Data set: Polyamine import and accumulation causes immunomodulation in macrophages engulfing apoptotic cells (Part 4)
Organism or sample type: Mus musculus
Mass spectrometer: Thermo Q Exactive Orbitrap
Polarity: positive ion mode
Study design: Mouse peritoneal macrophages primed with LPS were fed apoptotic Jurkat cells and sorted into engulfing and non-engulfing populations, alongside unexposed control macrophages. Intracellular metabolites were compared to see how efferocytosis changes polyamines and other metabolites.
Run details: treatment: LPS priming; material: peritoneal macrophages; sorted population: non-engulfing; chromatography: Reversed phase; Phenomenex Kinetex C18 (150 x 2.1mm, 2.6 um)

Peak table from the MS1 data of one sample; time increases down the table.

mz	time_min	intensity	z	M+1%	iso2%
150.988	3.81	3.2e5	-	-	-
248.055	3.81	3.1e5	-	-	-
222.016	3.82	1.4e6	-	-	-
183.985	3.82	1.2e6	-	-	-
154.995	3.82	1.0e6	-	-	-
90.005	3.82	1.0e6	-	-	-
153.011	3.82	1.0e6	-	-	-
203.021	3.82	8.8e5	-	-	-
139.963	3.82	7.0e5	-	-	-
129.959	3.82	5.5e5	-	-	-
72.938	3.82	5.1e5	-	-	-
161.995	3.82	4.2e5	-	-	-
69.495	3.82	3.1e5	-	-	-
154.984	3.82	8.8e5	-	-	-
127.544	3.82	5.0e5	-	-	-
89.002	3.82	3.5e5	-	-	-
102.038	3.83	9.1e5	-	-	-
189.489	3.83	7.0e5	-	-	-
170.961	3.83	5.9e5	-	-	-
525.008	3.83	3.2e5	-	-	-
486.959	3.83	1.4e6	-	-	-
481.981	3.83	1.2e6	-	-	-
150.996	3.83	6.4e5	-	-	-
214.986	3.83	5.8e5	-	-	-
254.915	3.83	4.9e5	-	-	-
115.527	3.84	3.2e5	-	-	-
95.061	3.84	2.7e5	-	-	-
173.030	3.84	6.9e5	-	-	-
126.030	3.84	2.1e5	-	-	-
194.096	3.85	3.6e5	-	-	-
195.122	3.85	2.6e5	-	-	-
302.019	3.85	1.7e5	-	-	-
344.013	3.85	4.1e5	-	-	-
249.912	3.85	4.0e5	-	-	-
279.969	3.85	3.7e5	-	-	-
196.997	3.85	2.4e5	-	-	-
327.932	3.85	2.3e5	-	-	-
178.122	3.85	1.8e5	-	-	-
307.964	3.86	5.8e5	-	-	-
281.913	3.86	3.6e5	-	-	-
188.957	3.86	1.8e5	-	-	-
342.014	3.86	1.7e5	-	-	-
114.519	3.86	1.6e5	-	-	-
234.999	3.87	1.4e5	-	-	-
238.942	3.88	3.4e5	-	-	-
295.918	3.88	2.6e5	-	-	-
156.984	3.88	1.4e5	-	-	-
107.031	3.88	5.9e5	-	-	-
354.839	3.88	2.6e5	-	-	-
209.119	3.88	1.8e5	-	-	-
313.907	3.88	1.6e5	-	-	-
140.010	3.89	3.8e5	-	-	-
329.029	3.89	1.8e5	-	-	-
122.097	3.89	1.3e5	-	-	-
98.985	3.89	5.1e5	-	-	-
113.517	3.90	4.9e5	-	-	-
102.038	3.91	3.3e5	-	-	-
211.135	3.91	3.2e5	-	-	-
185.114	3.91	3.0e5	-	-	-
67.996	3.91	1.9e5	-	-	-
101.035	3.91	1.6e5	-	-	-
85.040	3.91	1.2e5	-	-	-
130.008	3.91	1.2e5	-	-	-
170.469	3.92	1.9e5	-	-	-
144.102	3.92	1.4e5	-	-	-
138.495	3.93	3.8e5	-	-	-
182.996	3.93	2.2e5	-	-	-
241.883	3.93	8.2e5	-	-	-
110.012	3.93	5.5e5	-	-	-
199.029	3.93	3.5e5	-	-	-
295.941	3.93	3.0e5	-	-	-
461.813	3.93	2.9e5	-	-	-
133.520	3.93	1.5e5	-	-	-
194.985	3.93	1.4e5	-	-	-
117.028	3.94	1.0e6	-	-	-
127.023	3.94	3.5e5	-	-	-
133.927	3.94	2.5e5	-	-	-
155.000	3.94	2.4e5	-	-	-
458.871	3.94	2.0e5	-	-	-
152.082	3.94	2.0e5	-	-	-
109.026	3.94	1.9e5	-	-	-
387.813	3.94	1.8e5	-	-	-
87.092	3.94	1.7e5	-	-	-
198.010	3.94	1.6e5	-	-	-
87.510	3.94	1.6e5	-	-	-
184.485	3.94	1.6e5	-	-	-
117.530	3.94	1.4e5	-	-	-
173.960	3.95	4.6e5	-	-	-
145.985	3.95	3.4e5	-	-	-
210.127	3.95	1.7e5	-	-	-
311.969	3.95	1.6e5	-	-	-
119.523	3.95	6.1e5	-	-	-
110.033	3.95	4.7e5	-	-	-
131.031	3.95	2.9e5	-	-	-
171.959	3.95	2.9e5	-	-	-
150.056	3.95	2.2e5	-	-	-
174.112	3.95	2.1e5	-	-	-
125.025	3.95	2.0e5	-	-	-
91.009	3.95	1.8e5	-	-	-
154.995	3.96	1.2e6	-	-	-
214.986	3.96	6.0e5	-	-	-
189.979	3.96	3.2e5	-	-	-
191.977	3.96	1.6e5	-	-	-
231.993	3.96	1.6e5	-	-	-
345.846	3.96	1.2e5	-	-	-
97.969	3.96	1.3e6	-	-	-
154.997	3.96	1.3e6	-	-	-
111.023	3.96	1.2e6	-	-	-
155.987	3.96	1.1e6	-	-	-
182.991	3.96	7.9e5	-	-	-
308.857	3.96	5.8e5	-	-	-
153.998	3.96	4.2e5	-	-	-
212.985	3.96	4.2e5	-	-	-
181.993	3.96	3.6e5	-	-	-
102.038	3.96	2.6e5	-	-	-
137.998	3.96	2.4e5	-	-	-
249.938	3.96	2.2e5	-	-	-
213.946	3.96	2.2e5	-	-	-
109.026	3.96	2.2e5	-	-	-
141.952	3.96	2.0e5	-	-	-
182.971	3.96	1.8e5	-	-	-
303.899	3.96	1.7e5	-	-	-
225.991	3.96	1.5e5	-	-	-
234.956	3.97	1.1e6	-	-	-
222.016	3.97	7.0e5	-	-	-
131.930	3.97	6.2e5	-	-	-
242.021	3.97	5.7e5	-	-	-
316.890	3.97	4.2e5	-	-	-
115.123	3.97	4.1e5	-	-	-
250.972	3.97	4.0e5	-	-	-
173.956	3.97	3.4e5	-	-	-
310.854	3.97	3.0e5	-	-	-
395.794	3.97	3.0e5	-	-	-
400.844	3.97	3.0e5	-	-	-
277.859	3.97	2.7e5	-	-	-
193.989	3.97	2.7e5	-	-	-
102.067	3.97	2.5e5	-	-	-
317.889	3.97	2.4e5	-	-	-
164.979	3.97	2.0e5	-	-	-
112.956	3.97	1.7e5	-	-	-
293.999	3.97	1.3e5	-	-	-
183.985	3.98	1.0e6	-	-	-
182.993	3.98	9.2e5	-	-	-
211.987	3.98	8.3e5	-	-	-
170.961	3.98	6.9e5	-	-	-
96.961	3.98	5.2e5	-	-	-
291.998	3.98	4.1e5	-	-	-
113.518	3.98	3.6e5	-	-	-
194.117	3.98	3.3e5	-	-	-
171.034	3.98	2.2e5	-	-	-
322.882	3.98	2.1e5	-	-	-
212.011	3.98	1.4e6	-	-	-
157.006	3.98	7.6e5	-	-	-
195.020	3.98	6.1e5	-	-	-
89.010	3.98	5.7e5	-	-	-
72.938	3.98	5.0e5	-	-	-
136.021	3.98	4.2e5	-	-	-
234.459	3.98	3.6e5	-	-	-
139.999	3.98	3.6e5	-	-	-
355.875	3.98	3.5e5	-	-	-
332.910	3.98	3.2e5	-	-	-
396.902	3.98	3.0e5	-	-	-
223.014	3.98	2.4e5	-	-	-
119.517	3.98	2.4e5	-	-	-
246.861	3.98	2.3e5	-	-	-
167.991	3.98	1.4e5	-	-	-
329.917	3.99	8.9e5	-	-	-
331.914	3.99	2.6e5	-	-	-
140.528	3.99	2.5e5	-	-	-
288.890	3.99	2.0e5	-	-	-
433.818	3.99	1.7e5	-	-	-
386.873	3.99	1.6e5	-	-	-
313.928	4.00	7.7e5	-	-	-
327.917	4.00	5.6e5	-	-	-
359.817	4.00	4.1e5	-	-	-
185.492	4.00	3.8e5	-	-	-
129.959	4.00	3.0e5	-	-	-
98.016	4.00	2.5e5	-	-	-
241.001	4.00	2.2e5	-	-	-
119.527	4.00	1.7e5	-	-	-
147.983	4.00	1.6e5	-	-	-
227.015	4.00	1.3e5	-	-	-
326.919	4.00	1.2e6	-	-	-
188.000	4.00	8.5e5	-	-	-
120.015	4.00	7.5e5	-	-	-
199.975	4.00	4.3e5	-	-	-
405.823	4.00	3.6e5	-	-	-
211.016	4.00	3.4e5	-	-	-
158.993	4.00	2.7e5	-	-	-
113.959	4.00	2.5e5	-	-	-
112.021	4.00	2.1e5	-	-	-
161.494	4.01	7.8e5	-	-	-
145.035	4.01	6.9e5	-	-	-
131.022	4.01	3.4e5	-	-	-
96.011	4.01	1.5e5	-	-	-
129.524	4.01	1.5e5	-	-	-
253.026	4.01	1.1e5	-	-	-
72.938	4.01	4.9e5	-	-	-
184.989	4.02	3.1e5	-	-	-
103.956	4.02	2.4e5	-	-	-
